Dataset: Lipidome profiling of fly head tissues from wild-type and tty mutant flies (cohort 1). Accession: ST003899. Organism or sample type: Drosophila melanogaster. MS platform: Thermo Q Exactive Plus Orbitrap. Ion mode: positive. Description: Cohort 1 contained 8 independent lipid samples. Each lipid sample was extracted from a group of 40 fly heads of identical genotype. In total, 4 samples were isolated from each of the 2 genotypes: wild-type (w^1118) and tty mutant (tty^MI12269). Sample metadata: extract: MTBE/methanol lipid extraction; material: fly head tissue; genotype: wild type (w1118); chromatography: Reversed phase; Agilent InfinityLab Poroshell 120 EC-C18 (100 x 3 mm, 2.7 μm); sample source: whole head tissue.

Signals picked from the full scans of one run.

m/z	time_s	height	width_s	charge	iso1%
318.191	856	8.6e4	11	-	-
603.460	856	8.0e4	9	-	-
521.530	856	7.0e4	4	-	-
636.520	856	5.9e4	5	-	-
449.912	856	5.0e4	5	-	-
574.556	857	4.9e5	10	1	41
638.573	857	3.8e5	9	1	50
337.274	857	2.7e5	11	-	-
586.505	857	1.6e5	9	-	-
370.201	857	1.5e5	9	-	-
344.157	857	1.3e5	29	-	-
775.593	857	1.2e5	7	-	-
550.629	857	1.1e5	9	-	-
353.269	857	1.1e5	7	-	-
421.441	857	9.3e4	4	-	-
322.186	857	7.6e4	5	-	-
361.184	857	6.5e4	12	-	-
762.564	857	6.0e4	6	-	-
694.562	857	5.0e4	6	-	-
780.635	858	1.8e5	7	-	-
710.609	858	1.5e5	6	-	-
727.628	858	1.5e5	8	-	-
428.891	858	1.2e5	26	-	-
591.548	858	8.4e4	10	-	-
694.635	858	7.5e4	13	-	-
630.479	858	7.0e4	8	-	-
791.562	858	6.8e4	4	-	-
820.665	858	5.8e4	3	-	-
445.481	858	5.7e4	6	-	-
682.563	859	5.2e4	6	-	-
592.576	860	9.1e4	9	-	-
667.691	860	6.2e4	7	-	-
819.696	860	1.5e5	8	1	50
790.633	861	4.3e5	8	1	53
745.621	861	3.8e5	9	1	58
749.590	861	2.9e5	9	1	28
672.520	861	2.7e5	6	1	40
591.572	861	2.4e5	7	-	-
664.588	861	2.3e5	7	1	45
833.711	861	2.0e5	10	1	55
604.579	861	1.8e5	4	-	-
828.650	861	1.8e5	7	1	46
332.149	861	1.6e5	18	-	-
570.547	861	1.5e5	7	-	-
603.497	861	1.2e5	7	1	39
798.601	861	1.2e5	13	1	80
630.410	861	1.0e5	8	1	53
619.530	861	9.9e4	8	-	-
346.333	861	9.7e4	4	-	-
806.651	861	9.6e4	4	-	-
781.638	861	8.7e4	6	-	-
582.583	861	7.9e4	3	-	-
743.623	861	7.4e4	24	-	-
744.634	861	6.6e4	3	-	-
760.863	861	6.5e4	9	1	60
591.559	861	6.1e4	5	-	-
706.635	861	5.6e4	7	-	-
399.178	861	5.4e4	6	-	-
305.252	861	5.1e4	7	-	-
817.651	862	3.0e5	9	-	-
641.512	862	2.2e5	7	1	58
678.567	862	1.4e5	7	1	55
719.596	862	1.2e5	6	-	-
564.507	862	1.0e5	4	-	-
633.616	862	9.3e4	7	-	-
655.491	862	9.0e4	10	-	-
627.575	862	7.2e4	9	-	-
845.673	862	6.5e4	7	-	-
990.789	862	6.0e4	6	-	-
588.558	862	5.9e4	6	-	-
721.594	862	5.4e4	9	-	-
720.590	864	7.7e4	9	-	-
713.613	864	6.5e4	13	-	-
748.586	865	3.2e5	9	-	-
818.654	865	1.0e5	6	-	-
626.562	865	6.1e4	6	-	-
706.539	865	5.1e4	6	-	-
682.691	865	1.0e5	8	-	-
617.567	865	7.3e4	10	-	-
801.656	865	7.0e4	8	-	-
729.607	865	6.1e4	8	-	-
744.635	865	5.7e4	5	-	-
628.552	866	4.9e4	3	-	-
816.648	868	5.3e5	10	-	-
772.274	868	5.0e5	7	1	73
707.598	868	3.9e5	10	1	45
551.504	868	3.8e5	8	1	36
693.582	868	3.3e5	5	1	47
556.603	868	2.5e5	7	1	26
365.320	868	2.1e5	8	1	24
770.651	868	1.8e5	30	-	-
698.536	868	1.8e5	7	1	53
764.639	868	1.7e5	18	1	61
866.745	868	1.6e5	8	1	65
742.620	868	1.4e5	20	-	-
676.551	868	1.1e5	9	1	49
747.638	868	1.1e5	8	-	-
542.588	868	1.0e5	6	-	-
728.641	868	9.9e4	6	-	-
966.789	868	9.4e4	9	1	66
956.577	868	9.2e4	3	1	83
800.653	868	9.1e4	4	-	-
768.635	868	8.9e4	10	-	-
464.374	868	8.8e4	14	-	-
860.272	868	8.8e4	4	-	-
992.805	868	8.5e4	3	1	76
698.594	868	8.5e4	17	-	-
392.264	868	8.4e4	16	-	-
365.136	868	8.3e4	17	-	-
570.583	868	7.7e4	11	-	-
735.628	868	7.4e4	3	-	-
393.409	868	7.3e4	17	-	-
337.105	868	7.0e4	12	-	-
407.425	868	6.6e4	23	-	-
521.530	868	6.4e4	20	-	-
591.497	868	6.4e4	10	-	-
699.597	868	6.2e4	4	-	-
648.629	868	6.1e4	6	-	-
569.515	868	5.7e4	5	-	-
450.431	868	5.3e4	7	-	-
700.572	868	5.2e4	9	-	-
734.630	868	5.0e4	4	-	-
780.588	868	5.2e5	9	1	62
383.204	868	5.2e5	10	1	20
754.656	868	5.1e5	12	-	-
343.154	868	4.2e5	79	-	-
638.536	868	3.9e5	11	1	35
738.625	868	3.0e5	7	1	45
682.635	868	2.9e5	9	-	-
681.687	868	2.6e5	8	-	-
695.703	868	2.1e5	5	1	40
842.663	868	1.9e5	8	-	-
859.727	868	1.7e5	5	1	63
801.620	868	1.7e5	9	-	-
388.212	868	1.6e5	3	-	-
579.526	868	1.1e5	9	-	-
930.753	868	1.1e5	8	-	-
796.583	868	1.1e5	6	-	-
712.609	868	1.1e5	18	-	-
435.456	868	1.0e5	10	-	-
786.660	868	8.8e4	6	-	-
750.624	868	8.6e4	3	-	-
394.319	868	7.1e4	9	-	-
709.579	868	6.5e4	9	-	-
794.651	868	6.4e4	16	-	-
539.559	868	6.0e4	3	-	-
411.326	868	6.0e4	7	-	-
379.336	868	5.8e4	4	-	-
820.665	868	5.8e4	19	-	-
420.296	868	5.7e4	36	-	-
656.563	868	5.2e4	3	-	-
842.724	868	5.2e4	7	-	-
728.603	869	8.9e4	11	-	-
957.772	869	5.1e4	9	-	-
684.615	870	7.6e4	9	-	-
788.894	871	2.2e5	7	-	-
670.598	871	1.1e5	8	1	52
683.639	871	1.1e5	9	-	-
684.578	871	6.2e4	12	-	-
501.375	871	5.1e4	5	-	-
631.491	871	4.3e5	9	1	32
909.258	871	4.1e5	9	-	-
655.571	871	3.8e5	8	1	19
800.617	871	3.0e5	10	-	-
755.660	871	2.8e5	13	-	-
711.633	871	2.0e5	9	-	-
682.599	871	1.7e5	7	1	40
796.666	871	1.6e5	17	1	64
597.602	871	1.4e5	11	-	-
552.572	871	1.2e5	13	-	-
845.711	871	1.1e5	11	1	60
843.667	871	1.1e5	10	-	-
771.654	871	1.0e5	17	-	-
790.656	871	9.9e4	8	-	-
740.583	871	9.3e4	7	-	-
642.594	871	8.4e4	10	-	-
507.514	871	8.2e4	12	-	-
697.654	871	7.2e4	9	-	-
892.760	871	7.0e4	14	-	-
828.708	871	7.0e4	10	-	-
931.757	871	6.5e4	7	-	-
495.441	871	6.4e4	9	-	-
431.262	871	6.0e4	9	-	-
548.477	871	5.9e4	7	-	-
393.298	871	5.3e4	9	-	-
459.424	871	5.3e4	7	-	-
647.465	871	5.2e4	7	-	-
538.556	873	9.5e4	13	-	-
444.405	873	5.0e4	25	-	-
629.544	873	1.7e5	9	-	-
710.630	874	3.3e5	12	-	-
640.578	874	3.1e5	9	1	12
784.622	874	2.5e5	9	1	52
603.536	874	1.8e5	10	-	-
910.256	874	1.7e5	9	-	-
547.473	874	1.7e5	22	-	-
643.527	874	1.5e5	9	1	57
696.650	874	1.2e5	10	-	-
696.578	874	1.1e5	9	-	-
353.269	874	1.1e5	11	-	-
